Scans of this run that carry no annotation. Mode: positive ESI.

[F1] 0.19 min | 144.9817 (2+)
mass/charge|I(rel)
53.4388|9
58.5558|9
59.0512|8
59.6166|11
60.7076|11
62.9296|100
64.2333|11
64.6595|10
69.3262|9
69.6469|9
69.8549|11
69.8797|14
78.3413|11
78.3455|9
80.1924|9
83.7216|9
84.5149|12
84.5201|14
85.2856|8
88.4441|8
100.6277|10
103.9639|9
115.5108|9
121.9662|95
133.9746|12
144.9820|24
156.9349|10
157.2310|9

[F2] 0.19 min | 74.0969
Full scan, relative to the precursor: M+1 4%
mass/charge|I(rel)
56.1693|2
57.0454|2
59.3020|3
60.0630|2
60.5779|2
61.2302|2
62.0953|3
62.1621|3
64.0923|2
74.0970|100

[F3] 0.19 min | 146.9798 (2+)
mass/charge|I(rel)
57.3432|23
59.9348|21
61.4945|22
62.0964|31
62.5705|20
63.6710|20
64.9279|100
67.1601|26
78.3422|29
84.4276|22
84.5201|32
85.1966|17
100.6260|27
123.9645|75
142.3393|17
157.2301|22

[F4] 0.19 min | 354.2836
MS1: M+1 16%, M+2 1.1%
mass/charge|I(rel)
64.9476|76
79.9251|84
103.0754|100
103.1215|63
278.8385|76

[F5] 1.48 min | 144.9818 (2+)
mass/charge|I(rel)
51.6081|9
57.8842|9
58.3114|11
58.6799|12
60.4462|9
61.9772|12
62.9297|100
62.9775|9
63.3924|10
64.8032|12
66.4105|12
66.8582|8
69.8793|16
76.8742|9
78.3429|17
82.5387|8
82.9545|10
84.5220|15
86.1605|9
87.9470|9
88.4430|15
91.6877|11
115.5194|8
121.9662|90
133.9769|9

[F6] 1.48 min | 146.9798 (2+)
mass/charge|I(rel)
62.0994|23
62.3877|18
62.4321|20
62.7927|18
64.9281|100
69.0342|47
69.8790|31
73.7116|18
75.9029|18
78.3119|22
78.3435|30
81.5194|22
84.5244|22
88.4394|30
100.6258|20
103.1081|20
123.9642|77
157.2297|20

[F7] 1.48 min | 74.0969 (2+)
mass/charge|I(rel)
55.6051|4
56.0502|10
58.0666|5
58.8648|4
59.5002|4
60.4471|6
60.5117|5
61.0986|5
61.2296|5
61.2329|5
61.3640|5
61.9782|4
62.1006|5
62.1626|8
62.7035|5
63.6711|4
63.8100|6
64.3751|5
66.5588|5
74.0970|100
78.3414|6
84.5243|6
87.7178|5
88.4394|7

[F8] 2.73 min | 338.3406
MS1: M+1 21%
mass/charge|I(rel)
60.9665|78
60.9698|89
61.9811|81
64.9447|68
69.8794|100
69.8832|84
133.9738|69
136.8232|65
234.1853|78
295.8498|69

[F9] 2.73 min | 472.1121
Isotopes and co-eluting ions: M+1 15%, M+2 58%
mass/charge|I(rel)
57.0706|58
59.9349|28
59.9908|26
60.0608|28
61.8937|34
116.0527|41
119.0338|23
133.9726|25
172.1144|100
347.7863|26
472.1102|92

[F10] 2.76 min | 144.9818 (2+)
mass/charge|I(rel)
53.1820|14
59.9352|15
60.4475|14
60.8370|13
61.0982|12
61.2300|17
62.0953|18
62.7415|13
62.8950|14
62.9297|100
63.8107|15
64.0923|13
65.3793|15
65.8675|13
67.6161|14
69.8548|13
69.8809|19
73.1247|12
78.3424|22
78.7581|13
81.5191|14
84.5298|18
100.6282|15
121.3438|12
121.9660|94
133.9738|23
138.9510|13
157.2289|16

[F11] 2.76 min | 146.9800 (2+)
mass/charge|I(rel)
58.9266|43
59.0515|48
62.1021|86
62.9785|49
64.2344|39
64.9278|100
67.1596|51
69.0341|91
69.8827|37
78.3121|41
78.3419|41
78.3463|37
88.8602|38
89.7854|36
91.4471|48
97.4994|40
120.1572|35
123.9645|97
140.0352|39
156.3070|38

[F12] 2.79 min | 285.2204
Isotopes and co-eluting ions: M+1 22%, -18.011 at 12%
mass/charge|I(rel)
53.9008|55
56.0064|61
56.9878|100
61.9796|84
62.9721|67
136.8578|56
161.0961|91
187.1159|59

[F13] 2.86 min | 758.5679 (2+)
mass/charge|I(rel)
58.8043|5
60.0814|11
60.9669|5
61.4960|6
61.8942|6
61.9811|5
62.1000|6
62.1033|5
66.2559|5
69.8563|5
71.0736|17
78.3433|10
84.5275|7
86.0969|43
88.4409|6
90.4905|5
98.9844|13
114.5359|5
124.9999|16
133.9718|5
157.2285|5
184.0730|100
185.1958|5
346.5033|5
419.9729|5
489.1119|5
693.4286|6
758.5690|54

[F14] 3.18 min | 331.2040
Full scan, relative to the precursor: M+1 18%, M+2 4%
mass/charge|I(rel)
52.9404|25
53.9782|20
56.9013|22
62.0212|21
62.9787|27
69.8800|24
210.1840|29
213.8212|100
331.2035|50

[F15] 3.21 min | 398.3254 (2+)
mass/charge|I(rel)
58.3095|22
58.4347|15
60.7063|23
61.4951|23
61.6271|25
62.1036|25
63.3910|16
63.5314|17
64.8800|19
67.1597|18
69.8766|18
78.3112|19
78.3406|35
82.1310|18
83.3716|18
84.3642|23
84.5314|20
85.0289|89
88.4406|29
113.8923|16
157.2243|26
273.7355|19
276.9790|14
302.9779|29
398.3253|100

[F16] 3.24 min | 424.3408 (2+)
mass/charge|I(rel)
58.6819|12
59.6798|13
61.2305|12
62.1037|26
62.4999|11
62.7196|11
62.8409|16
64.0919|13
69.3949|12
69.8810|17
73.6479|11
78.3429|24
84.5305|17
85.0291|35
88.4400|15
88.4455|15
100.6287|22
115.5148|14
156.3804|11
209.9746|100
210.0000|57
353.7680|11
424.3436|29

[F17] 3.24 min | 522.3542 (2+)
mass/charge|I(rel)
56.1467|9
59.6806|11
59.9361|13
60.0815|20
60.7079|13
62.1044|14
62.6376|11
62.7040|12
69.8532|11
69.8803|17
70.1285|11
71.0733|29
73.2412|11
78.3418|17
86.0969|48
96.4996|12
98.9846|23
100.6268|12
104.1072|62
114.1922|11
124.9997|31
133.9697|15
184.0731|97
187.1181|12
209.9814|85
210.0066|62
462.0925|13
522.3536|100

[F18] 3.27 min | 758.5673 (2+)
mass/charge|I(rel)
50.3931|8
51.8118|8
55.8229|9
59.1778|10
60.0817|12
60.4477|9
60.7073|14
61.3619|14
61.4954|9
62.1037|10
62.6955|10
64.2341|16
69.8520|9
69.8801|11
71.0736|20
78.3420|18
84.5291|16
86.0968|43
88.4395|12
98.9845|16
124.9998|26
165.4917|9
184.0731|100
210.6386|85
279.5109|9
462.0823|11
758.5726|56

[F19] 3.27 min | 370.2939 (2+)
mass/charge|I(rel)
56.5162|9
57.8252|10
58.2862|10
61.3620|14
61.4940|12
62.1030|9
62.7187|9
62.9809|10
64.2323|9
66.7827|9
69.8802|10
70.8287|8
71.9140|8
78.3427|14
84.5267|16
85.0289|49
88.4413|9
89.0895|10
90.8382|10
100.6313|9
115.5201|9
133.9734|17
210.1355|100
210.1597|17
233.5470|9
253.3311|10
302.9354|16
370.2933|36

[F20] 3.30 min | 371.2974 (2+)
mass/charge|I(rel)
58.5558|42
58.9286|41
59.1759|47
59.7442|47
60.4483|49
60.7079|69
61.6945|39
61.7605|48
62.1028|44
62.2966|41
62.4342|43
63.3926|50
69.8564|55
70.9472|44
75.7118|40
77.0567|42
78.3429|53
82.9525|42
84.5260|56
94.3989|47
115.5476|40
116.2280|47
117.9323|48
193.6157|40
206.4511|44
302.9791|100
348.6440|42
353.7755|84

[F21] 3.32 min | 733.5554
mass/charge|I(rel)
57.9454|24
60.9667|24
62.9792|25
64.9463|30
68.0770|27
86.0969|35
89.0879|23
124.9996|34
133.9713|35
184.0727|100
187.1161|33
302.9789|61
574.0892|28
693.9143|46
733.5560|70

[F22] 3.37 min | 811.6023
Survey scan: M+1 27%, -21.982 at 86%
mass/charge|I(rel)
56.0359|6
60.0631|6
60.0817|9
61.8928|7
69.8815|11
71.0737|16
86.0970|34
87.1003|7
98.9844|20
124.9997|22
150.0462|7
184.0729|100
185.0757|11
431.7595|6
462.0736|8
493.1961|6
574.0485|10
693.8730|9
739.1616|6
811.6011|54

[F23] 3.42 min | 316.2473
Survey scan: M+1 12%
mass/charge|I(rel)
69.8794|22
85.0288|65
132.8734|16
133.9664|21
133.9773|22
159.1455|17
211.0125|67
211.0380|100
314.7255|16
316.2470|50

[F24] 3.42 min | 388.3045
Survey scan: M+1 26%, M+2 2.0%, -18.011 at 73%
mass/charge|I(rel)
59.0536|57
69.8818|85
80.9162|66
85.0287|100
141.9040|59
388.3074|95

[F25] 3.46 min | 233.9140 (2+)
mass/charge|I(rel)
56.6347|9
59.3646|8
59.6806|16
60.8370|9
61.2304|11
61.9828|9
62.1037|16
62.1635|9
62.2975|18
62.9298|64
64.9471|10
66.8582|11
67.2780|8
69.8814|14
73.5374|7
78.3124|9
78.3460|13
81.4222|9
84.5296|13
84.6414|8
86.8661|9
88.4417|12
157.2306|12
187.8825|99
210.8988|100
233.9132|12

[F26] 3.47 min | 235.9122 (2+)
mass/charge|I(rel)
58.9259|9
60.4472|7
60.5125|6
61.2303|9
61.9842|6
62.9297|37
63.8097|7
64.8030|6
64.9278|41
66.5573|8
69.8793|8
75.5910|7
78.3410|9
78.3455|7
81.3036|6
84.5322|7
88.4434|8
88.8577|7
92.0512|6
100.6258|11
107.0099|5
187.1242|9
189.8805|78
212.8965|100
213.5464|33
228.9155|6
235.9109|9

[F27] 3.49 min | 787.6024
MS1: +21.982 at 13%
mass/charge|I(rel)
55.0216|11
58.9283|18
59.9356|18
60.0617|16
61.8922|14
61.9821|14
64.0925|16
69.8796|14
71.0738|15
86.0970|50
89.0879|11
98.9845|30
125.0002|39
174.9149|10
181.9179|11
184.0731|100
185.0763|18
347.9347|12
628.8058|12
628.9210|19
683.1694|14
693.9218|20
787.6009|73

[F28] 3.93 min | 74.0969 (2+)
mass/charge|I(rel)
51.3846|5
56.0502|5
58.5563|4
59.0529|5
60.9665|6
61.8986|4
62.1031|5
62.7041|5
62.7186|5
68.5417|5
69.8821|8
74.0971|100
78.3470|8
84.2149|5
84.5310|7
86.8210|5
88.4435|8
91.9626|5

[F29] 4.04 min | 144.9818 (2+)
mass/charge|I(rel)
53.7936|9
55.3205|8
56.6336|15
56.7512|11
57.5825|8
58.4331|11
60.7065|10
61.4947|18
61.6260|11
62.1053|15
62.1630|14
62.9296|100
64.5165|11
65.5963|10
65.8915|11
69.8796|12
78.3419|13
81.7229|11
84.5310|19
89.0891|11
115.5164|13
121.9660|84
133.9694|16
149.8173|9

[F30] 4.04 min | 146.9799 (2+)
mass/charge|I(rel)
56.8695|22
59.4285|30
60.5770|33
60.6418|23
60.7067|28
63.6722|27
64.6594|27
64.9279|80
69.0342|54
69.8800|26
78.3419|29
78.3463|31
82.4392|23
83.7905|27
84.5299|38
91.6864|35
100.6280|35
123.9642|100
157.2313|34
162.9113|21
165.0220|24

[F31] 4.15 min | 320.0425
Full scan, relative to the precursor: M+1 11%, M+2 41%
mass/charge|I(rel)
51.0147|14
61.9828|17
64.0926|26
64.9464|18
67.0077|18
69.8794|21
128.0525|18
209.9995|38
211.8546|40
211.8801|100
320.0450|27

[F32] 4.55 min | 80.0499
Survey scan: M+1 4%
mass/charge|I(rel)
56.4015|4
62.1043|6
62.5681|6
63.6711|5
63.8121|5
67.0088|5
69.8802|7
78.3421|7
80.0500|100

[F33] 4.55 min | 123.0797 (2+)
mass/charge|I(rel)
53.0393|7
78.0346|4
80.0500|100
96.0448|27
106.0291|3

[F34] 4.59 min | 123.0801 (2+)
mass/charge|I(rel)
53.0393|8
61.2307|2
78.0344|4
80.0500|100
84.5336|2
96.0448|28
106.0292|3

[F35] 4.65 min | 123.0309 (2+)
mass/charge|I(rel)
53.0392|6
78.0346|4
80.0500|100
96.0448|25
106.0291|3

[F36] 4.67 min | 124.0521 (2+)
mass/charge|I(rel)
53.0394|3
54.0426|7
80.0500|31
81.0533|100
96.0449|8
97.0481|28
107.0327|4

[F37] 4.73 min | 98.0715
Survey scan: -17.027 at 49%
mass/charge|I(rel)
56.7523|49
60.1910|60
60.7059|77
61.4269|74
62.1057|77
63.6713|74
64.5190|63
73.9938|66
78.3441|90
84.5328|78
88.4442|94
90.7268|55
98.0717|100

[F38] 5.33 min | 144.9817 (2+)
mass/charge|I(rel)
56.7523|9
61.3611|9
61.8943|15
62.1070|13
62.1623|11
62.7042|9
62.7175|10
62.9297|100
62.9791|8
64.5181|10
78.3403|9
78.3450|10
82.1329|9
87.4929|9
88.4436|14
89.0868|12
89.0943|7
100.6271|8
121.9663|96
140.4773|8
144.9814|11
157.2334|10

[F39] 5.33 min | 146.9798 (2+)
mass/charge|I(rel)
54.3100|22
56.9891|21
57.9871|20
58.6813|20
58.8548|25
59.6805|31
59.9337|28
61.4943|23
61.8934|25
62.2985|29
62.7169|31
64.9278|92
69.0340|80
69.8781|28
70.2903|26
78.3396|36
78.3441|27
80.9702|22
84.5344|30
84.5393|29
88.4369|26
88.4421|30
96.2373|27
100.6265|38
123.9641|100
133.9745|25
165.0213|27

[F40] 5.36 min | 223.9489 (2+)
mass/charge|I(rel)
53.7072|5
59.4278|4
60.3196|4
60.4477|6
60.6433|4
60.8378|9
61.7601|8
62.1106|5
62.7055|8
62.7184|5
63.5332|5
64.6631|4
69.8807|6
78.3389|5
78.3436|9
82.3100|4
84.5378|8
87.2748|5
88.0220|76
88.4423|6
92.0379|4
100.6273|7
133.9689|7
200.9335|100
213.8634|9
213.8872|10
223.9482|9

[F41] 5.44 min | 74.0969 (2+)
mass/charge|I(rel)
53.2245|5
56.0503|8
57.0453|6
61.4935|6
61.9870|6
62.0301|6
62.1075|8
62.1639|7
62.7046|6
63.8116|7
64.0915|8
64.3764|8
69.8540|7
74.0970|100
78.3090|6
78.3390|5
78.3437|11
84.4272|6
84.5387|8
88.4401|10
89.7864|6

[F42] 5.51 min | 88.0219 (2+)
mass/charge|I(rel)
51.7699|2
56.0501|12
58.1895|3
59.0528|3
59.9334|2
60.4485|3
60.8372|4
61.0113|6
61.1630|2
61.2313|2
62.1059|3
62.1091|3
62.2979|2
62.7032|2
63.5313|3
64.8037|3
65.5269|2
66.2613|3
69.8577|2
69.8829|3
71.9908|4
72.9987|52
78.3447|4
84.5370|5
88.0221|100
100.6307|3
109.3716|2

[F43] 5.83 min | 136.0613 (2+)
mass/charge|I(rel)
58.3108|2
59.3636|2
60.7070|2
61.3629|2
61.6262|2
61.8942|2
62.7050|3
62.7162|2
63.1162|2
63.2546|3
67.0294|2
69.8778|2
72.6137|3
77.8054|2
78.3115|4
78.3400|2
80.5187|2
84.5381|3
88.4383|2
88.4434|2
89.0894|2
92.0253|2
94.0402|3
100.6281|2
119.0353|15
133.9683|3
136.0616|100
137.7967|2

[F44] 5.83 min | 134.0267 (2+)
mass/charge|I(rel)
58.9957|22
59.6796|7
60.1923|6
61.2317|7
61.4956|10
62.1089|9
62.3000|6
84.5359|8
86.9905|7
88.0221|100
88.4419|9
100.6270|9
107.4962|6
134.0270|11
154.1865|6

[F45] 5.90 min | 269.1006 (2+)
mass/charge|I(rel)
57.0341|4
119.0349|3
120.0388|2
136.0617|100
137.0662|80
138.0491|2
212.7753|6

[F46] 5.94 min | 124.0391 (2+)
mass/charge|I(rel)
53.0392|5
59.5545|3
60.4463|4
60.4493|4
60.5132|3
61.6268|4
61.9879|3
62.1094|4
62.1636|3
62.2977|3
64.8036|4
69.8807|5
78.3420|3
78.3468|4
79.5332|3
80.0501|31
84.5393|4
88.4438|5
96.0447|25
115.5177|4
115.5742|3
124.0393|100
135.4280|3

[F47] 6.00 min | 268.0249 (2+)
mass/charge|I(rel)
57.0341|2
119.0355|3
136.0616|100
137.0456|3
212.7953|3

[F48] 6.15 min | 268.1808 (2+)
mass/charge|I(rel)
119.0352|3
136.0617|100
137.0456|3
212.7718|5

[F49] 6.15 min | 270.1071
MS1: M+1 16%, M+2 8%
mass/charge|I(rel)
62.0276|4
119.0356|4
133.9776|5
136.0617|100
137.0659|31
138.0607|7
212.7597|22
270.1087|36

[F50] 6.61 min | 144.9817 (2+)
mass/charge|I(rel)
50.1127|9
55.9372|7
56.4007|11
57.2249|7
57.4635|8
57.7033|8
58.8023|7
59.9354|8
60.7071|9
61.5254|8
62.1120|12
62.5687|9
62.9296|100
69.8527|10
69.8785|10
72.8649|7
73.5821|8
78.3440|11
84.5411|12
88.4410|12
115.5156|12
121.9663|78

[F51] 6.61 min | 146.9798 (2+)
mass/charge|I(rel)
52.8662|24
53.4913|26
54.7859|22
57.8241|31
61.9900|29
62.1111|27
62.3656|26
62.7029|27
62.7197|29
64.9280|100
65.5251|26
69.0340|58
69.8808|25
77.5858|20
78.3412|25
78.3456|33
78.3768|26
84.5390|56
85.9412|25
88.4430|33
94.5788|27
103.8615|22
112.5347|32
115.5174|38
123.9646|91
125.9150|25
133.9774|27

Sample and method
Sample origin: Mus musculus
Acquired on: Thermo Q Exactive Orbitrap
Study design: Mouse pups with oxygen-induced retinopathy were given L-serine or vehicle by intraperitoneal injection from postnatal day 12 to 16. Retinas were collected at postnatal day 17 for metabolomics to test how serine supplementation changes retinal metabolism.
Sample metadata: time: postnatal day 17; health: oxygen-induced retinopathy; material: retina; strain: C57BL/6J; treatment: vehicle (PBS)
Title: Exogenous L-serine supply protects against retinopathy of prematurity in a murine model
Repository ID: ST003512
